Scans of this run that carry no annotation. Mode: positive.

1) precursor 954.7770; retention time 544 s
large, above 15% of base peak: 577.517; 954.777
small, below 15%: 88.113; 463.342; 477.358; 503.375; 543.404; 575.496; 601.516; 603.533; 627.539; 633.505; 637.480; 653.474; 655.490; 657.500; 663.498; 681.502; 879.752; 901.722; 919.738; 936.743; 937.741; 951.716

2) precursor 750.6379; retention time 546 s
large, above 15% of base peak: 88.113; 369.351; 397.382; 709.382
small, below 15%: 161.132; 301.216; 319.224; 715.596

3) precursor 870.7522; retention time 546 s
large, above 15% of base peak: 597.489; 853.726; 870.747
small, below 15%: 573.486; 575.502; 835.713

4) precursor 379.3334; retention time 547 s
large, above 15% of base peak: 149.021; 214.956; 379.335
small, below 15%: 71.086; 81.075; 83.089; 101.063; 107.089; 121.108; 131.091; 133.099; 145.099; 147.116; 149.034; 232.971; 256.963; 258.957; 276.950; 276.965

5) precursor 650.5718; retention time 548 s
large, above 15% of base peak: 161.097; 203.107; 369.353; 473.398; 529.460; 545.456; 632.635; 650.574
small, below 15%: 175.110; 217.160; 219.102; 233.151; 247.169; 259.172; 261.148; 264.266; 264.279; 275.163; 276.172; 282.285; 370.366; 487.452; 501.470; 529.495; 546.461; 553.416; 633.568; 633.643

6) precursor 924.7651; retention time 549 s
large, above 15% of base peak: 563.501; 889.722; 924.753
small, below 15%: 575.500; 587.514; 589.520; 609.482; 613.520; 621.486; 633.489; 647.490; 886.894; 907.699; 907.741; 919.725

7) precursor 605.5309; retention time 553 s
large, above 15% of base peak: 369.350; 605.528
small, below 15%: 129.071; 131.083; 147.117; 167.104; 169.101; 177.160; 237.185; 243.214; 247.240; 263.148; 303.227; 317.247; 329.254; 367.331; 387.264; 411.323; 425.361; 437.347; 453.300; 455.322; 463.346; 477.358; 481.332; 569.421; 569.440; 587.434

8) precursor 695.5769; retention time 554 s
large, above 15% of base peak: 369.351; 695.586
small, below 15%: 147.115; 189.162; 215.184; 257.224; 273.252; 309.240; 327.251; 370.360; 381.351; 383.365; 384.365; 580.530; 660.581

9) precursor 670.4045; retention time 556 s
large, above 15% of base peak: 161.137; 369.353; 370.357; 383.365; 635.591; 640.636
small, below 15%: 123.113; 135.115; 137.129; 147.117; 148.118; 203.181; 259.239; 301.218; 313.281; 341.298; 397.369; 640.669; 653.566

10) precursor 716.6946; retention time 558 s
large, above 15% of base peak: 59.063; 716.686
small, below 15%: 317.208; 319.222; 331.207; 369.368; 381.351; 383.362; 383.387; 680.615; 681.555; 698.575; 699.553; 699.580

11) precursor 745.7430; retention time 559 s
large, above 15% of base peak: 88.113; 745.736
small, below 15%: 59.063; 383.367; 384.369; 710.596

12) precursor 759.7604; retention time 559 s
large, above 15% of base peak: 102.128; 184.073; 759.755
small, below 15%: 185.077; 337.241; 369.354; 671.560; 696.586; 699.565; 699.590; 741.652

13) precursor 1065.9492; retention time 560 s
large, above 15% of base peak: 391.283; 640.626; 675.665; 1065.935
small, below 15%: 149.023; 261.148; 279.159; 360.352; 401.192; 408.307; 658.639

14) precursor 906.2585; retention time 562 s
large, above 15% of base peak: 355.070; 429.087; 906.253
small, below 15%: 207.032; 221.084; 225.043; 266.998; 281.051; 295.103; 299.062; 341.018; 359.028; 369.121; 400.984; 415.036; 489.054; 503.106; 577.124; 651.143; 889.229; 903.336

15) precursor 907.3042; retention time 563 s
large, above 15% of base peak: 221.084; 281.051; 341.019; 342.019; 355.071; 356.072; 429.089; 430.090; 890.226
small, below 15%: 207.032; 222.086; 225.042; 267.000; 282.052; 295.103; 296.106; 299.061; 359.028; 360.029; 400.985; 415.036; 416.035; 490.055; 503.107; 504.107; 578.126; 652.145; 904.345

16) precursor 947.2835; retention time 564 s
large, above 15% of base peak: 947.285
small, below 15%: 59.063

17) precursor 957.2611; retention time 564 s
large, above 15% of base peak: 957.264
small, below 15%: 59.063; 69.047; 88.113; 369.353; 370.354; 577.518; 578.521; 579.550; 603.541; 605.540; 605.556; 606.547; 629.547; 641.524; 655.508; 657.507; 658.531; 659.522; 665.507; 683.513; 684.525; 921.758; 922.764; 922.799; 939.727; 939.770; 940.755

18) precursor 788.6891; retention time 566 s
large, above 15% of base peak: 102.129; 788.686
small, below 15%: 184.074; 489.392; 491.407; 493.426; 515.408; 575.504; 599.499; 601.517; 771.647

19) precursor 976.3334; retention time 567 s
large, above 15% of base peak: 88.114; 976.344
small, below 15%: 184.077; 296.229; 369.344; 369.355; 397.384; 455.378; 577.527; 605.557; 614.495; 617.509; 639.490; 640.539; 659.547; 663.566; 677.517; 738.628; 894.689; 894.720; 940.736; 941.526; 941.734; 958.670; 959.746; 959.793; 962.772; 967.656

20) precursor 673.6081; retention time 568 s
large, above 15% of base peak: 367.336; 369.351
small, below 15%: 161.134; 243.210; 303.233; 305.247

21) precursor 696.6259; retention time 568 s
large, above 15% of base peak: 381.351; 383.366; 661.590
small, below 15%: 369.349; 696.625

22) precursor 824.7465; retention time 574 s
large, above 15% of base peak: 520.507; 764.554; 824.748
small, below 15%: 184.071; 264.272; 369.348; 502.491; 502.516; 507.290; 527.378; 537.478; 551.496; 568.518; 589.526; 663.622; 739.581; 763.544; 782.631; 806.572

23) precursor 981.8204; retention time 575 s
large, above 15% of base peak: 964.726; 981.816
small, below 15%: 59.063; 221.083; 281.050; 291.232; 341.019; 355.069; 356.067; 357.067; 429.088; 430.091; 431.087; 503.104; 504.106; 505.104; 655.488; 656.493; 904.751; 946.773; 946.802

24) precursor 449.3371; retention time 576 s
large, above 15% of base peak: 59.063; 449.338

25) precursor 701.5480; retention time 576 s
large, above 15% of base peak: 303.233; 333.205; 369.352; 383.365; 701.553
small, below 15%: 109.101; 135.115; 147.117; 149.135; 161.132; 163.147; 175.150; 215.176; 229.192; 233.223; 243.211; 247.250; 257.228; 285.221; 285.233; 305.242; 313.288; 319.225; 370.355; 397.382; 398.388; 399.396; 666.611

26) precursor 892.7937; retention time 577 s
large, above 15% of base peak: 573.487; 579.532; 857.756; 875.757; 892.788
small, below 15%: 261.222; 575.507; 577.517; 578.524; 591.497; 592.499; 593.505; 601.518; 603.533; 617.513; 618.519; 619.519; 839.747

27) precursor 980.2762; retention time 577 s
large, above 15% of base peak: 281.051; 355.070; 429.089; 503.107; 980.274
small, below 15%: 147.065; 149.045; 207.032; 221.084; 225.042; 239.094; 266.999; 295.103; 299.061; 341.018; 359.027; 369.121; 400.984; 415.036; 489.055; 577.126; 725.161; 963.248; 963.727; 977.121

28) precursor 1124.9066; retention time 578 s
large, above 15% of base peak: 575.500; 1124.899
small, below 15%: 166.098; 222.163; 277.217; 429.090; 489.361; 491.376; 505.390; 559.398; 587.464; 589.482; 603.459; 613.480; 615.495; 629.477; 631.491; 745.591; 777.573; 785.630; 832.660; 851.713; 867.698; 869.720; 882.685; 885.710; 977.734; 1033.806

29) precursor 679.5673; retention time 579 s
large, above 15% of base peak: 199.075; 241.086; 297.148; 353.212; 511.377; 567.440; 623.497; 679.571
small, below 15%: 255.139; 279.137; 369.344; 384.377; 385.370; 623.542

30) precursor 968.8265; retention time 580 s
large, above 15% of base peak: 651.535; 933.787; 968.816
small, below 15%: 603.533; 605.548; 606.556; 623.499; 631.562; 649.515; 653.554

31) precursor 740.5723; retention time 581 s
large, above 15% of base peak: 369.350; 694.558; 740.571

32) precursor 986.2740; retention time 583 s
large, above 15% of base peak: 986.264
small, below 15%: 88.114; 223.085; 281.049; 282.051; 283.046; 284.050; 343.015; 355.086; 356.069; 357.065; 358.063; 359.067; 368.338; 373.111; 417.034; 430.082; 431.084; 432.086; 433.084; 434.082; 435.091; 505.104; 506.111; 507.099; 508.111; 969.220; 969.244

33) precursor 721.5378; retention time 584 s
large, above 15% of base peak: 59.062; 317.208; 369.347; 370.354; 685.548
small, below 15%: 371.369; 383.371; 384.379; 580.516; 580.543; 686.599

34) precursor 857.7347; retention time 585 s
large, above 15% of base peak: 857.729
small, below 15%: 59.061; 369.358; 370.359; 429.373; 537.477; 537.493; 547.468; 559.469; 560.455; 576.501; 593.394; 601.520; 619.536; 672.582; 761.502; 762.493; 762.523; 774.543; 792.521; 792.564; 797.508; 797.615; 815.496; 822.588; 840.683; 840.745; 854.933

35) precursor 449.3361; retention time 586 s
large, above 15% of base peak: 59.063; 449.337
small, below 15%: 88.116; 102.124; 350.359

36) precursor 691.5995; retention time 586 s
large, above 15% of base peak: 295.226; 397.382; 691.596
small, below 15%: 243.213; 277.216; 369.351

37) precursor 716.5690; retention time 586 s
large, above 15% of base peak: 369.351; 398.387; 670.562
small, below 15%: 161.130; 229.197; 257.229; 259.236; 295.224; 319.229; 397.385; 699.507; 699.548

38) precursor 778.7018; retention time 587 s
large, above 15% of base peak: 743.619; 778.697
small, below 15%: 88.113; 89.116; 209.009; 221.047; 237.043; 369.351; 473.327; 477.386; 479.409; 481.424; 489.315; 491.341; 505.423; 507.439; 519.435; 521.452; 533.456; 535.469; 549.487; 561.481; 563.503; 575.496; 577.516; 725.599; 761.630; 776.187

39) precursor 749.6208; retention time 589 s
large, above 15% of base peak: 59.063; 367.336; 369.354; 370.358; 671.568; 672.577
small, below 15%: 147.121; 161.129; 259.233; 274.260; 303.230; 304.243; 383.369; 384.367; 385.350; 493.378; 529.453; 529.474; 665.567; 665.603; 672.545; 690.588; 711.574; 732.730

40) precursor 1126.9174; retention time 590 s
large, above 15% of base peak: 577.516; 615.497; 871.729; 1126.918
small, below 15%: 88.112; 166.098; 222.162; 277.214; 313.273; 467.371; 491.372; 493.389; 505.387; 531.404; 561.415; 573.415; 589.477; 605.473; 631.490; 737.643; 747.610; 834.678; 853.720; 869.715; 887.727; 979.747; 1035.814; 1109.766

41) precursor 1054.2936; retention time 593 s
large, above 15% of base peak: 355.070; 429.088; 503.107; 1054.290
small, below 15%: 147.065; 207.032; 221.084; 225.043; 239.095; 266.998; 281.051; 295.103; 299.062; 341.018; 359.028; 369.122; 400.983; 415.036; 489.055; 577.125; 799.176; 1021.239; 1037.269; 1050.897

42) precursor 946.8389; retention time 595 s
large, above 15% of base peak: 599.499; 600.505; 601.506; 633.579; 648.504; 649.506; 911.795; 929.754
small, below 15%: 261.221; 312.244; 337.273; 603.520; 609.576; 623.486; 624.504; 625.512; 626.516; 627.529; 629.544; 647.506; 647.555; 655.557; 893.796; 897.747; 943.768

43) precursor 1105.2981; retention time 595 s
large, above 15% of base peak: 1105.302
small, below 15%: 69.048; 184.069; 221.160; 223.086; 367.325; 369.354; 431.076; 549.482; 938.716; 1041.662; 1060.246; 1060.291; 1069.833; 1087.870

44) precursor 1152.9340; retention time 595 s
large, above 15% of base peak: 603.534; 1152.928
small, below 15%: 166.098; 369.353; 491.375; 493.386; 531.397; 561.415; 613.485; 615.498; 617.515; 629.470; 631.490; 723.525; 773.628; 813.662; 879.741; 895.749; 897.751; 985.762; 1005.757; 1057.766; 1061.843; 1075.754; 1087.802; 1117.846; 1117.890; 1135.857

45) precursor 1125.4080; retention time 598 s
large, above 15% of base peak: 88.113
small, below 15%: 89.116; 184.073; 369.348; 797.679

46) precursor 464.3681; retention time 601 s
large, above 15% of base peak: 74.099; 149.027; 343.020; 429.085; 447.343; 464.371
small, below 15%: 88.114; 149.042; 431.087; 447.114

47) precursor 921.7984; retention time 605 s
large, above 15% of base peak: 575.499; 576.503; 602.518; 623.499; 624.503; 648.503; 904.742
small, below 15%: 311.235; 312.238; 313.271; 337.272; 599.501; 600.503; 601.515; 621.485; 622.486; 647.499; 650.518; 886.729; 918.806

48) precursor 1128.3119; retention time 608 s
large, above 15% of base peak: 355.070; 429.088; 1128.307
small, below 15%: 207.032; 221.084; 225.043; 239.095; 266.999; 281.051; 295.103; 299.061; 341.018; 359.028; 369.121; 415.036; 489.053; 503.107; 577.124; 651.142; 873.198; 1095.249; 1111.284; 1124.672

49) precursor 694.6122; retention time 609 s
large, above 15% of base peak: 579.533; 677.592; 694.613
small, below 15%: 135.079; 149.132; 151.075; 153.092; 163.148; 175.118; 187.115; 191.108; 191.180; 201.128; 205.122; 205.197; 219.137; 247.237; 265.251; 417.333; 443.368; 457.366; 471.386; 485.397; 513.418; 567.478; 595.510; 607.499; 659.663

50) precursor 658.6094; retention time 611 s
large, above 15% of base peak: 367.334; 385.346; 658.615
small, below 15%: 159.116; 187.149; 213.160; 227.180; 255.211; 623.565

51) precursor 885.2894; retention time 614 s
large, above 15% of base peak: 580.827; 581.830; 612.880; 885.284
small, below 15%: 551.503; 563.499; 564.506; 575.497; 579.820; 582.834; 585.486; 587.501; 597.489; 599.494; 611.492; 611.876; 613.885; 614.894; 625.512; 626.510; 866.831; 867.735; 868.730

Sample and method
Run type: pooled QC
Method: reversed phase LC-QTOF
Dataset: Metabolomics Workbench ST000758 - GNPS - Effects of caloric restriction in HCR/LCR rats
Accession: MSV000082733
